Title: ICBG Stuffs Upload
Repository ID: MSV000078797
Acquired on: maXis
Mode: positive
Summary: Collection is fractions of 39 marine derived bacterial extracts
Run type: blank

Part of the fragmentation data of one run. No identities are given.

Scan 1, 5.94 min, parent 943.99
strong (>30%): 156.07 158.11 265.17 451.49 453.03 550.74 783.15 943.97 944.01
medium (5-30%): 247.93 423.35 429.23 527.92 540.27 543.95 662.85 677.68 714.64 793.19 810.19 869.53 915.87

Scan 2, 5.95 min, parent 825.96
strong (>30%): 825.96
medium (5-30%): 193.02 240.97 250.93 263.89 269.14 274.93 295.23 339.88 343.96 358.91 359.90 469.93 563.93 583.90 583.94 584.94 628.16 673.93 678.66 706.25 791.94

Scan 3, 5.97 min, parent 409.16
strong (>30%): 167.03 350.88 359.25 409.16
medium (5-30%): 55.12 76.29 97.99 112.64 118.92 161.13 207.07 217.08 224.91 234.41 242.99 298.84 308.88 311.18 350.02 366.87 369.89 370.89

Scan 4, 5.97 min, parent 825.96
strong (>30%): 409.16 410.15 825.97
medium (5-30%): 106.05 263.91 283.89 305.01 336.95 355.90 358.90 396.93 425.15 429.81 452.91 504.22 560.77 561.94 566.78 582.07 638.81 669.82 694.69

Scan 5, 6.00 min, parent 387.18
strong (>30%): 105.07
medium (5-30%): 45.01 46.56 68.47 75.34 103.05 105.09 106.08 118.11 121.06 122.07 129.05 139.05 170.36 175.01 181.05 184.08 204.44 213.01 237.93 297.89 384.89

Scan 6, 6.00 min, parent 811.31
strong (>30%): 425.14
medium (5-30%): 180.54 227.92 278.31 303.63 344.51 348.02 409.17 417.07 425.21 426.14 427.14 584.04 669.65
weak (<5%): 195.76 226.96 282.53 314.28 402.99 427.24 428.75 523.47

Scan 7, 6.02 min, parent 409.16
strong (>30%): 409.16
medium (5-30%): 97.56 143.00 148.09 180.02 187.94 192.16 202.11 222.01 231.81 242.92 243.14 251.25 261.35 295.10 315.14 324.21 343.24 346.43 350.87 352.87 388.90

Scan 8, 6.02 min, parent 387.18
strong (>30%): 53.87 56.16 105.07
medium (5-30%): 48.31 51.66 70.95 103.06 119.05 141.02 173.03 187.02 228.94 237.00 239.95 282.88 297.09 312.92 340.90 343.11 363.13 364.90 387.22

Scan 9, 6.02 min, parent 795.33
strong (>30%): 409.16 410.16
medium (5-30%): 100.97 144.07 170.54 190.83 397.16 397.21 410.17 411.17 412.88 421.05 544.79 593.82 611.75 633.86 640.90 662.90 672.38 760.49 786.34 793.25

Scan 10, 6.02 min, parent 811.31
strong (>30%): 218.95 235.13 239.09 247.93 280.13 283.64 286.13 305.51 409.14 409.17 425.14 425.21 427.14 428.14 531.21 569.75 596.68 631.22 665.72 678.73 780.91 809.05

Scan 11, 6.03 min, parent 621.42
strong (>30%): 621.42
medium (5-30%): 58.46 120.04 180.27 191.12 196.63 202.65 209.17 259.04 292.89 319.02 330.01 365.22 381.17 395.99 409.16 410.16 472.86 510.17 550.56 575.72 619.37

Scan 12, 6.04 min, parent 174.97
strong (>30%): 46.13 59.05 88.34 89.95 92.49 97.96 116.98 120.94 130.73 134.95 138.95 140.96 156.96 158.96 174.97
medium (5-30%): 78.98 107.00 116.93 166.57

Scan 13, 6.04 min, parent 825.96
strong (>30%): 825.96
medium (5-30%): 201.92 266.01 301.87 337.89 337.92 410.85 428.84 449.92 467.92 474.91 481.81 579.93 582.96 610.34 621.39 674.08 695.93 711.97 720.90 816.85 825.84

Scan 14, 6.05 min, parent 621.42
strong (>30%): 313.20 409.16 621.42
medium (5-30%): 114.24 236.14 241.11 244.13 251.09 255.20 314.99 350.89 381.15 406.82 407.32 481.43 489.33 504.96 550.76 558.84 566.70 614.03 619.29

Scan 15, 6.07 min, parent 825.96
strong (>30%): 260.96 265.90 513.84 660.73 689.69 825.96
medium (5-30%): 60.28 136.01 293.92 332.89 337.90 484.80 486.68 579.94 581.94 641.98 652.65 673.92 673.96 693.94 744.66 792.62

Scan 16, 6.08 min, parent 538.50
strong (>30%): 170.98 171.61 175.99 220.50 282.49 298.98 330.46 330.54 331.47 333.91 339.48 348.49 361.42 377.99 386.47 386.89 395.48 404.77 432.95 433.94 441.09 486.24

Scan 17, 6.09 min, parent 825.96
strong (>30%): 429.75 825.95
medium (5-30%): 175.99 337.90 355.90 377.92 381.97 429.91 435.18 447.93 449.91 469.92 510.77 581.91 594.79 613.76 638.79 723.44 738.71 750.24 774.62 787.89

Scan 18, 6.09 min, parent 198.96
strong (>30%): 52.66 87.73 101.17 101.95 114.95 116.94 120.95 133.11 138.96 139.97 140.94 140.96 144.08 156.07 156.96 157.96 158.97 174.98 176.98 186.94 192.99 193.04

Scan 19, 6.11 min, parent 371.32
strong (>30%): 268.26 269.27
medium (5-30%): 48.65 111.12 119.08 132.05 166.07 169.06 208.81 211.20 213.05 217.08 223.85 252.91 290.91 298.86 300.15 317.89 319.33 320.16 331.37 346.91

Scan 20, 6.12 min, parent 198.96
strong (>30%): 120.95 134.95 138.95 138.98 140.96 140.97 141.50 143.07 156.96 156.98 158.97 159.13 174.98
medium (5-30%): 89.44 122.95 131.98 135.12 139.97 175.98 176.99 185.99 194.98

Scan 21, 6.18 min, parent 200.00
strong (>30%): 54.41 70.27 71.14 106.99 107.01 120.95 122.95 122.97 134.94 138.96 139.97 140.96 154.99 156.97 157.97 169.92 170.97 174.98
medium (5-30%): 54.39 133.13 157.00 159.09

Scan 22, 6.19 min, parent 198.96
strong (>30%): 103.07 117.07 134.95 152.95 156.96 156.97 157.96 158.98 163.99 166.96 174.97 176.98
medium (5-30%): 60.36 68.70 111.95 120.95 120.97 129.00 138.96 140.96 177.98 192.99

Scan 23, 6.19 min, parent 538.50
strong (>30%): 61.10 168.98 236.96 249.01 249.04 277.92 281.63 283.47 292.90 311.48 324.89 330.48 370.97 386.49 386.98 388.15 395.48 404.49 428.86 451.49 453.97 536.32

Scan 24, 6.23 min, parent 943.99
strong (>30%): 136.65 147.00 165.77 507.50 615.98 746.17 943.80 943.98
medium (5-30%): 342.92 432.33 498.50 543.14 548.01 573.35 676.25 676.70 762.18 791.77 797.68 800.62 821.68 926.02

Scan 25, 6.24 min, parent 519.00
strong (>30%): 47.26 68.14 84.04 116.86 145.94 175.12 202.02 247.95 288.01 330.46 339.47 348.33 362.95 367.47 386.82 401.97 405.16 424.46 433.48 433.94 451.50 519.29

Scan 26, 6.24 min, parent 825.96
strong (>30%): 268.25 466.45 825.96 825.97
medium (5-30%): 161.96 184.07 263.90 272.93 360.93 449.93 452.82 469.92 535.26 563.98 568.22 616.72 622.76 678.82 693.94 711.97 713.43 724.33

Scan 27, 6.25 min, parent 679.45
strong (>30%): 679.46
medium (5-30%): 176.25 269.02 313.10 326.18 327.24 387.31 388.83 391.28 428.97 438.19 443.87 445.11 497.79 510.73 518.77 522.77 522.85 542.81 543.89 589.84 677.28

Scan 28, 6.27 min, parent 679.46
strong (>30%): 679.46
medium (5-30%): 50.12 80.89 153.06 231.06 313.34 314.12 321.05 331.22 353.86 400.28 483.84 501.66 520.79 538.12 548.06 594.72 598.95 606.95 616.98 621.22 677.55

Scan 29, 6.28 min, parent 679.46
strong (>30%): 679.45
medium (5-30%): 84.06 138.10 177.02 184.07 236.18 313.19 352.80 384.13 390.86 405.35 432.90 484.64 498.76 504.80 520.80 521.78 550.71 551.14 576.35 587.77 679.54

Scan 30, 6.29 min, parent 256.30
strong (>30%): 109.06 142.18 252.95 256.30
medium (5-30%): 115.20 136.92 152.06 158.95 158.98 160.91 163.01 168.93 172.11 198.92 210.13 214.97 215.09 234.94 235.01 237.07 252.15 256.34

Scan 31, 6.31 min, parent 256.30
strong (>30%): 67.27 120.95 145.10 169.10 180.92 198.92 216.94 232.92 236.95 252.92 252.98 256.30 256.33
medium (5-30%): 105.08 134.94 135.08 152.95 170.38 196.94 199.92 203.95 256.23

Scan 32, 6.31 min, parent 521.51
strong (>30%): 127.96 150.97 153.99 229.92 266.16 266.94 268.93 302.45 310.46 329.47 329.97 340.96 368.47 386.46 391.21 391.95 395.50 453.93 454.80 463.23 474.23 479.23

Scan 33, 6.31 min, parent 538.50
strong (>30%): 109.10 136.62 143.02 151.08 155.07 168.98 205.45 292.50 312.47 321.91 329.48 339.48 347.08 367.48 371.21 376.49 386.50 413.32 424.50 432.94 535.32 535.87

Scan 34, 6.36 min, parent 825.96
strong (>30%): 94.41 104.11 155.96 174.16 201.91 248.88 339.90 449.89 451.96 502.95 559.48 565.96 566.19 581.00 581.93 646.84 658.95 666.75 715.73 746.67 790.37 825.97

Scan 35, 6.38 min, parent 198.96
strong (>30%): 140.96 156.96 174.97 176.98
medium (5-30%): 63.27 109.88 111.25 115.10 116.98 121.10 122.95 135.23 138.95 141.07 157.96 158.98 159.97 175.97 185.54 192.98 194.90 194.98

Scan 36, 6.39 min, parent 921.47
strong (>30%): 565.96 677.97 789.99
medium (5-30%): 175.99 229.92 247.93 299.92 321.93 339.93 341.94 342.93 431.97 453.95 454.94 545.95 657.97 675.98 678.98 679.99 791.00 807.98 921.86

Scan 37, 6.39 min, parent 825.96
strong (>30%): 469.90 469.94 825.96
medium (5-30%): 214.66 234.97 261.90 265.91 345.94 357.92 369.90 378.00 425.96 449.05 449.89 493.20 516.96 530.78 561.95 587.75 620.19 656.21 693.94

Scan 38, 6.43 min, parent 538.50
strong (>30%): 68.03 132.99 206.91 221.12 249.01 307.20 312.45 321.50 321.94 326.88 330.47 339.48 348.98 368.47 386.60 395.49 395.52 432.82 433.49 433.93 471.78 489.48

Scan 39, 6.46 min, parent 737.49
strong (>30%): 399.53 737.51
medium (5-30%): 143.04 287.80 351.87 361.23 396.18 415.24 433.37 439.12 496.82 589.58 600.26 614.19 615.32 653.07 661.10 675.05 678.01 696.28 726.80 733.80

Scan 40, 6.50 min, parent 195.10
strong (>30%): 50.26 95.05 110.98 122.04 134.95 138.95 149.06 156.96 170.97 174.97
medium (5-30%): 58.96 63.07 96.05 111.04 115.83 120.96 121.03 139.04 152.95 157.42 187.94 190.93

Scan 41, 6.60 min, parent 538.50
strong (>30%): 115.04 130.43 168.98 207.08 208.58 217.71 217.99 236.96 238.96 242.86 280.89 310.12 319.93 348.49 368.96 376.49 377.91 395.99 404.49 454.92 464.69 538.28

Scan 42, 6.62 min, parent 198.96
strong (>30%): 114.95 122.95 134.94 136.92 138.98 140.95 141.96 144.07 156.96 156.99 159.97 174.08 174.98 176.96 176.98 192.99
medium (5-30%): 107.01 120.95 158.97 174.75 189.10 195.02

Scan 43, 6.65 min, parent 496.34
strong (>30%): 184.07
medium (5-30%): 49.54 67.92 86.59 104.11 109.10 124.99 177.32 185.07 220.94 240.09 269.13 298.91 355.21 359.90 360.28 366.85 370.80 401.84 452.81 467.83 494.79

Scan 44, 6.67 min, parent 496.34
strong (>30%): 125.00 184.07
medium (5-30%): 64.42 103.08 104.11 105.11 127.01 137.06 140.96 142.14 149.02 168.19 169.02 185.08 254.14 260.48 281.10 313.27 322.87 325.95 358.83 432.99

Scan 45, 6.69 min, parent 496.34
strong (>30%): 46.31 80.67 104.11 104.13 136.01 158.97 177.10 184.07 221.12 221.92 234.07 291.17 292.19 313.28 348.47 352.88 373.04 393.08 493.30
medium (5-30%): 166.06 226.96 308.88

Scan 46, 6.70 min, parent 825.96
strong (>30%): 123.08 198.15 278.98 453.02 469.92 501.65 524.81 581.86 581.93 589.31 631.18 643.43 655.42 693.93 695.98 710.07 744.65 759.65 825.96
medium (5-30%): 266.92 583.94 713.96

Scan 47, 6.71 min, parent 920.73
strong (>30%): 565.96 677.98 789.99
medium (5-30%): 212.92 236.96 319.93 321.93 330.97 339.97 341.94 342.91 362.93 451.97 453.94 454.92 543.95 566.95 644.38 675.97 678.97 790.98 888.73

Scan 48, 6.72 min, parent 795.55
strong (>30%): 795.55
medium (5-30%): 108.82 109.10 153.09 240.36 263.12 287.19 288.92 316.98 384.05 414.27 416.85 432.30 480.79 511.86 541.75 554.75 600.80 620.78 689.98 727.70 728.79

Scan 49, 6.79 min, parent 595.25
strong (>30%): 209.94 235.10 375.07 395.47 595.25
medium (5-30%): 124.99 184.07 250.11 274.01 307.35 309.32 321.17 360.89 361.16 478.35 481.88 494.30 509.17 525.28 590.51 593.38 595.33

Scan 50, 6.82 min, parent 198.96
strong (>30%): 62.36 103.67 105.97 118.06 121.95 138.96 156.96 158.97 168.09 174.97 175.97
medium (5-30%): 71.04 120.95 135.94 175.26 175.62 176.99 178.92 192.98 194.97
weak (<5%): 113.29

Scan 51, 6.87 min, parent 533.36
strong (>30%): 533.36
medium (5-30%): 124.49 144.93 148.38 163.54 171.01 214.98 255.47 299.11 305.28 311.49 354.89 367.07 397.82 403.28 420.81 433.92 449.32 488.19 504.36 531.33 533.25

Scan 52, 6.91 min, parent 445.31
strong (>30%): 445.31
medium (5-30%): 72.76 85.30 105.95 135.22 153.49 175.03 178.99 189.08 204.17 213.17 218.16 231.86 235.38 245.08 294.91 328.86 332.90 359.25 367.13 407.87 445.23

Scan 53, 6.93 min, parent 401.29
strong (>30%): 401.29
medium (5-30%): 46.89 89.73 121.10 149.04 149.06 149.77 175.10 201.04 214.91 240.95 241.28 256.97 278.03 278.10 292.92 296.87 299.87 317.17 332.21 342.34 399.26

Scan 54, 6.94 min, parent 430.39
strong (>30%): 311.29 312.29
medium (5-30%): 47.69 139.01 155.48 163.44 179.07 192.04 219.21 242.01 251.13 252.92 255.53 274.12 316.80 326.96 333.24 345.27 354.81 370.13 428.28 430.39

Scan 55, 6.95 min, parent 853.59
strong (>30%): 482.30 708.22 853.58
medium (5-30%): 83.85 123.04 237.11 247.23 374.21 400.87 413.27 421.30 426.65 428.84 476.79 485.77 501.26 538.35 628.69 757.34 774.64 808.99 809.03

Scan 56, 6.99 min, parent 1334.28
strong (>30%): 413.27
medium (5-30%): 147.00 198.95 225.99 291.28 301.13 413.31 414.27 415.28 464.26 553.18 631.37 655.61 780.66 846.78 914.82 951.11 1005.17 1042.56 1084.60 1117.05 1209.47

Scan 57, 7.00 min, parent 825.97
strong (>30%): 825.97
medium (5-30%): 171.96 227.92 274.97 299.92 305.88 324.94 345.16 357.91 362.97 413.25 418.87 434.24 449.90 449.97 467.74 531.79 561.94 614.92 627.20 660.41 675.75

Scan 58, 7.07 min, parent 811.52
strong (>30%): 391.31 421.23 422.23
medium (5-30%): 95.13 146.98 232.09 239.07 265.07 302.14 311.53 321.17 322.16 322.27 354.89 390.87 402.26 413.26 414.26 423.23 426.13 460.84 614.92

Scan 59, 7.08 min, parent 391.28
strong (>30%): 89.85 149.03 167.04 191.00 223.07 225.05 259.04 333.22 347.26
medium (5-30%): 146.97 148.91 178.98 184.07 186.93 223.14 260.94 274.16 317.63 318.89 350.86 360.15 374.16

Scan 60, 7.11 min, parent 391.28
strong (>30%): 149.02
medium (5-30%): 74.47 96.17 99.76 115.91 141.09 149.07 150.03 187.12 193.08 223.85 225.03 226.93 249.10 265.31 270.01 290.49 294.91 322.89 339.11 342.87 389.25
